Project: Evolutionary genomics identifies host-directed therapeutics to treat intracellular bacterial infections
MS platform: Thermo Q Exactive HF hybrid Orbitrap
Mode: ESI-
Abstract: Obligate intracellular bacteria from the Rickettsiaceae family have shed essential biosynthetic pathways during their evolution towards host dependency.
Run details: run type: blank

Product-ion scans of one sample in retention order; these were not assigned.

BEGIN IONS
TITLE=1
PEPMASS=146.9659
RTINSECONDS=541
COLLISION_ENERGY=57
61.9883 999
75.0953 102
87.9254 176
102.9487 207
114.0426 98
END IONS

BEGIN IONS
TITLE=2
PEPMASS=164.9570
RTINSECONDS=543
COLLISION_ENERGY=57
78.9590 749
83.9911 38
96.9696 999
104.9173 41
END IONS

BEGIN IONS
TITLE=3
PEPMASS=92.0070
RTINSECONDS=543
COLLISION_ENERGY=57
50.2507 999
END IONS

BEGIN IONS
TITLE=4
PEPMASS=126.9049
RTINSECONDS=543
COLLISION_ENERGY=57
50.0504 11
126.9049 999
END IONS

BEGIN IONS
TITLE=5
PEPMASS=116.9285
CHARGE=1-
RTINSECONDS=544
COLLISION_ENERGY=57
73.0294 31
99.9258 696
100.9256 28
116.9285 999
END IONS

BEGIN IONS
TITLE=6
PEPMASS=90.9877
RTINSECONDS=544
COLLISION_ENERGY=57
60.0793 999
END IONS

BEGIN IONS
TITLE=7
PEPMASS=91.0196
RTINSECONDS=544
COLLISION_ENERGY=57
58.3913 937
73.3998 999
83.4131 842
END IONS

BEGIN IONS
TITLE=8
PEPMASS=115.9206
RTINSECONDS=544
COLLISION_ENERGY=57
55.5784 42
99.7033 45
99.9258 710
101.3197 47
108.9716 60
115.9206 999
END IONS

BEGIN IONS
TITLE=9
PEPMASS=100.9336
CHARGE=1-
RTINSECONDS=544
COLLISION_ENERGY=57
74.9029 539
100.9333 999
END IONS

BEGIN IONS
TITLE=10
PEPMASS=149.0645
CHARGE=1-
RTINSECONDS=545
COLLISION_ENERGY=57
58.4942 181
59.7467 185
62.6626 180
100.4228 230
105.0748 999
130.0483 222
END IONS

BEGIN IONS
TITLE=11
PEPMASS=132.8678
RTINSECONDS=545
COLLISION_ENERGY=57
71.0140 67
96.0352 55
115.0035 97
115.9209 174
118.0187 50
132.8678 999
END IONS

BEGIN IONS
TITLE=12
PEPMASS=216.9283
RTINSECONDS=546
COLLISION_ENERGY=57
78.9590 999
96.9696 879
99.9256 54
116.9279 43
178.9046 40
198.9175 137
199.8511 58
END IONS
